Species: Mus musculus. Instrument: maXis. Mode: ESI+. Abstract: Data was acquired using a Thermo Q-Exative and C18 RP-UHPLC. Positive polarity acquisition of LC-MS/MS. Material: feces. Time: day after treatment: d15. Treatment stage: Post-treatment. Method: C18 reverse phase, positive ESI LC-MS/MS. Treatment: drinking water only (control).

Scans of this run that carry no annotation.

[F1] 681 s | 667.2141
strong (>30%): 133.0901 366.2470 667.2144
medium (5-30%): 173.0801 233.1770 247.8337 257.0612 308.1968 343.2216 351.2479 353.8894 382.2449 389.2613 394.2545 395.2633 410.2704 425.3086 461.8084 483.3265 504.3498 519.3531 525.3830 526.2035 533.8585 563.3984 661.9704 664.2280 664.9635

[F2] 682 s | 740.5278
strong (>30%): 740.5280
weak (<5%): 186.1295 295.2085 317.2054 335.2177 344.2276 373.2542 375.2445 400.7830 402.7850 409.2807 431.2930 433.2898 438.3047 438.8049 447.3134 460.3125 467.3168 489.3425 489.8414 491.3318 518.3568 547.3754 563.3834 621.4366 723.5015 724.5111 737.5201

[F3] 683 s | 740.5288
strong (>30%): 740.5281
weak (<5%): 243.1685 317.2017 351.2321 371.2504 375.2446 380.2610 389.2632 402.2726 431.2924 431.7954 433.2950 438.3030 447.3052 460.3145 460.8147 467.3249 489.3378 496.3441 505.3460 547.3832 576.4050 621.4350 679.4735 693.0115 723.5120 725.7476 737.5224

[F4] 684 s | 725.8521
strong (>30%): 725.8525
medium (5-30%): 117.0937 505.3452 706.1676
weak (<5%): 157.1282 175.1380 215.1526 233.1789 273.1964 371.2499 380.2602 389.2641 409.2753 409.7792 438.2976 438.8108 439.2995 447.3041 467.3160 496.3477 525.3631 554.3814 603.4283 621.4345 679.4768 706.5005 706.8438 724.0112

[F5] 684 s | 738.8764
strong (>30%): 117.0937 157.1075 175.1403 186.1320 313.2035 351.2390 380.2607 402.2713 409.2718 431.2932 431.7904 433.2911 438.3072 438.8044 447.3084 460.3127 467.3155 467.8235 489.3347 496.3411 518.3599 525.3646 545.3871 563.3924 665.4641 679.4781 723.5018 736.7596

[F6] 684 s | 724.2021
strong (>30%): 87.0477 115.0808 117.0933 175.1426 331.2190 371.2501 380.2602 389.2612 409.2775 438.3003 438.8067 447.3069 467.3276 467.8268 496.3410 505.3477 525.3712 525.8704 621.4361 679.4780 680.4836 720.8555 721.1833 721.5182 721.8503
medium (5-30%): 157.1110 186.1278 410.2753

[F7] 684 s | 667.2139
strong (>30%): 667.2141
medium (5-30%): 338.2219 338.7010 373.2432 402.7728 403.2787 418.2503 426.9510 429.1781 438.2953 464.6525 467.8162 489.8616 504.3374 505.8386 509.5699 517.8470 532.3606 583.4017 583.9141 592.4004 619.9364 635.4309 649.8745 651.4567 663.4586

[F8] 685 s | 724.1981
strong (>30%): 117.0949 186.1311 233.1851 313.2086 380.2577 380.7572 389.2665 409.2811 409.7805 438.2982 438.8058 447.3070 467.3244 467.8282 496.3479 496.8423 505.3537 554.3807 554.8890 563.3922 564.4001 603.4222 612.4319 621.4391 679.4841 680.4872 706.1819 720.8451

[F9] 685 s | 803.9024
strong (>30%): 803.9068
medium (5-30%): 115.0795 292.1995 352.2317 409.2801 447.3086 449.2779 475.8135 496.8536 497.3340 505.3412 518.3450 525.3615 525.8673 546.3684 553.3656 555.3853 584.8942 612.9277 677.1986 725.5269 725.8627 741.1999 754.8877 755.1907 755.5366 755.6229 755.8754

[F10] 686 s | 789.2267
strong (>30%): 789.2261
medium (5-30%): 217.2486 274.1963 291.2318 416.2607 433.2991 447.3118 467.3214 482.8208 504.3407 505.3511 518.3857 533.3693 598.4021 621.4372 695.4769 725.5095 737.0599 740.2055 740.5261 740.8603 741.2031 741.5219
weak (<5%): 482.3221 578.0271 611.9241 659.5089 706.1571

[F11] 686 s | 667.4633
strong (>30%): 359.2263 667.4584
medium (5-30%): 87.0461 115.0792 144.0821 158.0034 158.9707 241.1186 353.2136 375.2431 380.2506 390.2591 446.3144 461.3034 467.3174 469.6541 473.3320 475.3063 498.3195 525.3731 525.8719 531.3889 554.3809 563.3983 583.4030 589.4006 614.4123 621.9082

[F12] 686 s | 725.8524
strong (>30%): 725.8525
medium (5-30%): 467.3211
weak (<5%): 117.0935 186.1289 233.1832 313.2074 351.2362 371.2534 380.2594 389.2654 409.2816 438.3011 438.8012 447.3068 467.8204 496.3442 496.8492 505.3483 506.3507 525.3677 554.3897 563.3945 583.4065 612.4276 621.4413 661.4635 679.4799 706.1711

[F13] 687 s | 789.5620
strong (>30%): 789.5586
medium (5-30%): 249.1203 357.2360 388.2565 395.2598 409.2798 417.2780 438.2972 446.3005 467.8278 468.3204 525.3719 533.3660 540.3668 576.3979 591.4101 649.4541 665.4678 679.4727 726.1800 740.1914 740.5311 740.8705 741.1909 741.5399 783.6381 785.8978 786.0552

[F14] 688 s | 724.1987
strong (>30%): 117.0938 175.1380 244.1723 313.2091 351.2340 380.2603 389.2609 409.2778 409.7846 438.2996 439.3058 447.3058 467.3214 467.8279 496.3437 496.8444 505.3466 525.3688 554.3812 554.8862 563.3923 612.4334 621.4386 679.4766
medium (5-30%): 331.2196 371.2503 525.8629 545.3784

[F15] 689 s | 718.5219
strong (>30%): 115.0777 117.0934 157.1075 175.1391 233.1858 351.2340 351.7376 389.2646 409.2781 409.7794 438.3008 438.8072 447.3085 466.8207 467.3180 467.8286 468.3346 496.3452 496.8420 505.3535 553.3853 554.3788 554.8887 563.3853 563.4137 621.4429 641.4442 679.4735

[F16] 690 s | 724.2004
strong (>30%): 117.0950 157.1076 186.1301 233.1824 313.2069 331.2198 371.2506 380.2571 389.2644 409.2799 409.7809 438.3026 438.8025 447.3063 467.3228 496.3470 496.8480 505.3516 506.3558 525.3672 525.8665 554.3851 554.8907 563.3945 612.4263 621.4393 679.4817 680.4896

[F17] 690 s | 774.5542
strong (>30%): 725.8502 726.1896 774.5554
medium (5-30%): 115.0774 117.0962 175.1380 302.2311 313.2180 361.2408 366.2420 366.4157 395.2614 409.2813 424.2773 438.3076 447.3105 453.3007 467.3336 518.3560 525.3688 598.9153 618.9289 725.5211 726.5176 726.8675 727.1884 736.5118 767.5504

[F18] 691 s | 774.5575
strong (>30%): 725.8523 774.5533
medium (5-30%): 361.2312 373.2541 424.2879 447.3095 467.3401 511.3519 511.8598 540.3797 621.4441 627.4214 725.5250 726.1901 726.5251 726.8577
weak (<5%): 366.2362 380.2578 409.2894 496.3474 516.7057 563.3907 569.9002 677.4812 737.5223 738.5326 743.5434 764.0759

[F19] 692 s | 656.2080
strong (>30%): 656.2142
medium (5-30%): 135.0058 191.0648 195.1145 221.0224 240.1268 306.2233 319.1913 331.1986 350.2326 351.2606 375.2411 396.2414 402.9255 409.2672 438.8072 489.3483 496.3402 497.3463 499.9875 504.0141 525.3701 525.8790 583.9141 618.4258 632.9960 652.1553 653.2117

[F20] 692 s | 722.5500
strong (>30%): 117.0942 233.1824 380.2581 389.2619 409.2795 409.7840 438.3032 447.3084 467.3243 467.8318 496.3482 496.8492 505.3552 525.3694 563.3948 621.4385 679.4841
medium (5-30%): 175.1396 186.1303 371.2514 380.7642 468.3295 554.3958 554.8928 564.3929 583.4138 583.9110 680.4865

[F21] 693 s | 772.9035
strong (>30%): 725.5195 725.8566 726.1897
medium (5-30%): 117.0970 186.1293 380.2527 395.2677 419.2693 424.2777 424.7935 438.3053 453.3102 467.3253 482.3376 496.3416 525.3751 540.3702 554.3914 569.3931 593.4167 612.4373 641.9656 665.4692 679.5018 726.5208 726.8565 727.1890 737.5267

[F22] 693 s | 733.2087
strong (>30%): 100.0884 118.0945 132.0904 166.0912 179.1229 186.1302 197.1228 251.0741 288.8530 313.2159 389.2708 408.7687 409.2772 429.2994 431.3000 438.2984 446.2974 460.3152 468.3347 489.3372 491.4362 497.3506 561.3893 563.3958 679.4766 722.5629 730.1711 731.1785

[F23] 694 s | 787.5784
strong (>30%): 117.0978 313.2073 344.1651 373.2466 380.2546 384.0143 388.2607 405.2654 446.3024 453.8086 504.3448 505.3431 516.3642 525.3542 525.8585 564.3938 568.3778 586.0779 628.9611 667.2180 695.4797 725.5130 727.8630 740.1998 740.5330 740.8670 741.1852 741.3346

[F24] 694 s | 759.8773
strong (>30%): 759.8806
medium (5-30%): 117.0990 157.1052 159.1505 166.0940 177.1190 186.1258 306.2054 320.9584 373.2482 402.7772 402.8411 409.2842 409.7976 422.2824 431.2869 438.3007 467.8257 518.8582 551.8999 634.9588 664.1292 693.0192 737.5286 740.2025 740.5281 741.1860 755.1936

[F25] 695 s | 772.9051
strong (>30%): 725.5234 725.8511 726.1928 726.5261
medium (5-30%): 115.0788 117.0930 157.1289 175.1399 313.2126 389.2610 395.2655 409.2854 424.2867 424.7840 438.3054 447.3015 453.3088 460.3206 467.3317 482.3298 511.3456 511.8548 518.8560 540.8878 569.3901 569.8884 737.5262 767.5349

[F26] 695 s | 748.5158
strong (>30%): 725.5211 725.8544 726.1867 726.5157
medium (5-30%): 87.0500 244.1665 331.2217 360.7117 381.2565 400.1642 435.9502 495.3389 669.9619 703.9634 714.7678 714.9774 715.4931 720.0622 724.5739 726.0349 726.0876 726.8696 727.5413 744.5129 744.8629 745.2007 745.5379 745.8674

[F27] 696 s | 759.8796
strong (>30%): 759.8803
medium (5-30%): 158.1292 175.1388 186.1262 244.1702 379.7605 409.2747 438.3083 467.3205 634.9486
weak (<5%): 81.0761 177.1221 373.2607 380.2643 389.2652 396.2694 402.2731 433.2921 448.3065 468.4727 505.3563 548.4119 604.4411 607.4247 740.1921 740.5406 741.0200 754.7038

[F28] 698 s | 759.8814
strong (>30%): 759.8809
medium (5-30%): 380.2599 431.2908 438.3076 460.8180 467.3235 489.3422 518.3625 547.3849 740.5159
weak (<5%): 117.0937 179.1215 215.1510 228.8266 237.1679 314.2103 364.7677 373.2521 409.2785 447.2997 460.3160 489.8446 496.3466 505.3529 554.3987 573.1464 576.4034 679.4740

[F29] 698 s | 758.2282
strong (>30%): 117.0958 157.1101 313.2103 371.2454 380.2658 380.7579 402.7862 431.2995 431.7986 433.2863 447.3085 467.3214 489.3334 489.8482 491.3357 496.3425 518.8553 525.8655 547.3732 554.4028 576.9135 605.4320 621.4429 665.4611 669.9760 679.4966 725.5217 756.4874

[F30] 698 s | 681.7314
strong (>30%): 173.1050 424.2894 431.2982 446.2963 481.3220 562.8934 681.7305
medium (5-30%): 197.1276 215.1481 359.2378 387.9163 393.7644 403.2522 404.4077 432.2788 440.9799 446.7977 447.2992 482.3344 519.3517 526.3480 563.3887 569.9099 606.9080 620.4440 666.8694 667.4394 676.6334

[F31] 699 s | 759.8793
strong (>30%): 759.8793
medium (5-30%): 447.3034 489.3421
weak (<5%): 115.0791 179.1186 277.2085 313.2077 342.2353 380.2615 402.2735 409.2821 409.7851 431.2896 431.7937 432.2968 433.2897 438.3055 467.3297 467.8348 496.8503 505.3526 518.3621 518.8552 526.3751 554.3975 679.4905 737.5205 739.1198

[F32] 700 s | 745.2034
strong (>30%): 745.2042
medium (5-30%): 331.2216 380.2463 389.2629 409.7779 438.3024 467.8196 554.3864 621.4391 679.4766 725.5197 725.8560 726.1874 726.5209
weak (<5%): 273.7035 313.2119 372.2580 409.3040 447.3143 503.9686 505.3499 525.3817 547.3789 554.9069 677.0092 680.9306 691.5022 739.5356

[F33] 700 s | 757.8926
strong (>30%): 117.0955 157.1280 344.2281 351.2266 371.2466 373.2494 375.2443 402.2756 402.7707 409.2799 438.3025 460.3221 467.8247 496.3440 518.3578 545.3726 547.3782 549.3832 554.3861 555.3951 609.4387 612.9325 621.4491 665.4645 679.4822 723.5116 737.5333 755.5401

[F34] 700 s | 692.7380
strong (>30%): 692.7347
medium (5-30%): 117.0947 133.0928 161.1253 179.1169 234.1872 293.6770 343.7146 351.2447 373.2363 379.7518 380.7481 402.2626 430.9503 445.2850 455.9574 554.3732 555.3987 599.7566 614.4070 615.4225 629.4487 643.9226 645.7175 657.4804 671.8052 677.3765 688.4317

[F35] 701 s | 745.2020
strong (>30%): 745.2017
medium (5-30%): 389.2603 525.3659 525.8667 725.5142 725.8688
weak (<5%): 157.1284 313.2158 331.2232 351.7344 371.2525 409.2835 438.3001 438.8008 447.3111 467.3192 467.8313 468.3297 496.3481 496.8551 505.3484 554.3843 563.3870 621.4414 726.1835 737.5350 741.2023 741.5488

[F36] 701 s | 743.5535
strong (>30%): 115.0775 117.0945 186.1281 313.2061 331.2188 351.2383 380.2696 389.2637 409.2818 447.3080 467.3223 467.8296 487.3415 496.3414 505.3499 525.3728 525.8665 554.8961 563.3942 621.4357 641.4497 670.4647 679.4853 737.5289 740.1999 740.2719 740.5281 740.8782

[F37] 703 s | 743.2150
strong (>30%): 117.0944 157.1248 186.1303 233.1873 380.2593 389.2637 409.2833 409.7812 438.3051 447.3119 448.3127 467.3232 467.8305 468.3321 496.3503 505.3564 525.3669 554.3896 554.9083 583.4130 621.4414 622.4512 679.4832 737.5226 740.1980 740.5319 740.8636 741.2153

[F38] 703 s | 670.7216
strong (>30%): 670.7157
medium (5-30%): 133.0969 201.1361 322.2672 352.2221 417.7970 421.9235 425.7666 445.3149 497.3375 497.8329 519.8646 526.3766 540.3646 540.8873 545.3907 554.4160 555.3958 563.3926 567.3965 606.4214 609.6224 627.4355 634.6874 667.4222 667.6696 668.0344 668.4248

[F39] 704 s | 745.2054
strong (>30%): 745.2042
weak (<5%): 117.0943 233.1884 351.7418 371.2501 380.2559 389.2652 400.2736 409.2796 438.3010 438.8057 447.3097 467.3316 496.3441 496.8462 505.3547 525.3729 526.3773 553.3895 554.3931 554.8892 563.3879 583.4191 612.4417 621.4421 679.4839 725.8553 737.5306

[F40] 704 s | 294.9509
strong (>30%): 115.9681 117.9625
medium (5-30%): 116.9744 118.9690 119.9605 125.9622 131.0029 133.9814 141.0030 143.9621 146.0736 152.9599 155.9842 158.9674 172.0943 185.9229 199.9793 211.9517 213.9484 215.1073 225.1022 247.9766 250.1522 250.9799 251.1405 255.2973 256.1556 264.0491

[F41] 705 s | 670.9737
strong (>30%): 467.3130 667.4240 670.9680
medium (5-30%): 322.1963 338.2216 388.2532 392.6607 397.2793 418.2787 453.8090 468.8214 477.8219 480.0015 497.8403 508.3397 525.8776 540.8881 541.3586 555.3947 559.0372 582.4217 585.9245 597.2390 620.4204 621.4476 635.4290 661.9553 668.2255

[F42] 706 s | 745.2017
strong (>30%): 745.2011
medium (5-30%): 438.3016
weak (<5%): 157.1106 175.1376 197.1210 351.2385 380.2572 380.7592 389.2640 409.2786 409.7851 438.7999 447.3092 467.3203 496.3411 496.8454 505.3520 525.3652 525.8678 554.3873 554.8886 563.3970 583.4075 612.4272 622.4440 679.4809 737.5266 738.5311

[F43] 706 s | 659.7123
strong (>30%): 659.7125
medium (5-30%): 133.0901 223.8142 270.9764 372.9284 381.2491 387.2465 410.7628 438.3097 445.9593 446.7951 460.3303 467.3219 497.3358 503.3380 511.8344 518.8475 526.3552 533.3979 547.8906 560.4073 569.4087 591.3801 610.1010 642.4411 648.4615 655.3596 656.3727

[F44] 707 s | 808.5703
strong (>30%): 808.5775
medium (5-30%): 87.0418 87.0622 157.1065 306.7036 379.7404 380.2518 396.2646 417.2888 422.2906 467.3199 467.8226 475.3168 511.8714 562.3901 563.3854 591.3907 592.8138 611.4235 663.9661 759.5306 759.8870 760.2047 760.5594 765.5249 794.5287 795.5518 804.3484

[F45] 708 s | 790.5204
strong (>30%): 744.8629 745.1926 745.5280 745.8629
medium (5-30%): 79.0561 89.0621 115.0794 175.1351 176.1364 201.1396 215.0230 257.8416 317.2265 366.2396 424.7863 438.8105 495.3208 496.3398 525.8638 541.3624 563.3917 607.4041 737.5267 744.9266 745.1024 746.1945 746.5255 788.8803

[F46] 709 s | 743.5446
strong (>30%): 186.1291 233.1809 351.2330 380.2566 389.2617 409.2780 409.7778 438.2966 438.8004 447.3049 467.3212 467.8237 496.3421 496.8401 505.3448 525.3643 525.8665 554.3845 554.8835 563.3927 621.4372 679.4807 737.5225
medium (5-30%): 117.0937 313.2055 371.2498 583.4101 622.4331

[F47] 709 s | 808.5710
strong (>30%): 808.5674
medium (5-30%): 81.9547 157.1017 215.1515 359.2374 373.2527 380.7529 429.3098 446.2925 463.2955 467.3176 489.3409 496.3290 504.3313 569.8910 576.3760 591.4037 592.3976 612.4026 729.4760 745.1995 745.5460 751.8199 759.5325 759.8694 760.2012 760.5281 763.5192

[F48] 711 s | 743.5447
strong (>30%): 117.0942 175.1370 244.1702 342.2291 351.2327 380.2581 380.7577 389.2612 390.2591 409.2766 409.7802 438.2981 447.3032 467.3180 467.8177 496.3437 496.8412 505.3474 525.3623 526.3709 554.3865 554.8856 563.3895 583.4059 621.4366 622.4326 679.4763 737.5221

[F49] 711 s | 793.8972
strong (>30%): 744.8625 745.1973 745.5291 793.8930
medium (5-30%): 87.0419 99.0834 115.0786 247.8405 321.0873 357.2319 371.2505 389.2614 395.2604 419.2784 447.3113 454.3079 482.3253 496.8356 512.3462 525.3538 680.4777 709.4905 723.5015 737.5252 745.8583 746.2061 746.5424 750.8608

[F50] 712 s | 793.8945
strong (>30%): 745.1984 793.8982
medium (5-30%): 186.1254 233.1816 273.1920 307.7043 419.2732 438.2948 482.3228 531.3728 598.9200 651.4374 744.8654 745.5369 745.8625 746.2015 791.3230
weak (<5%): 147.0879 157.1095 257.8390 313.2024 337.2159 344.2235 422.2793 424.7883 431.7317 583.9041 745.5963

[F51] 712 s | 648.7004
strong (>30%): 648.6932
medium (5-30%): 157.1194 180.1067 201.1372 211.0830 236.1640 294.1896 349.1923 377.2506 380.7445 388.2571 390.2614 399.1438 415.1321 458.9816 460.3122 465.2937 467.3071 504.3399 511.1488 518.3699 533.8530 540.8827 562.8690 591.8911 623.4186 642.4412 645.4603
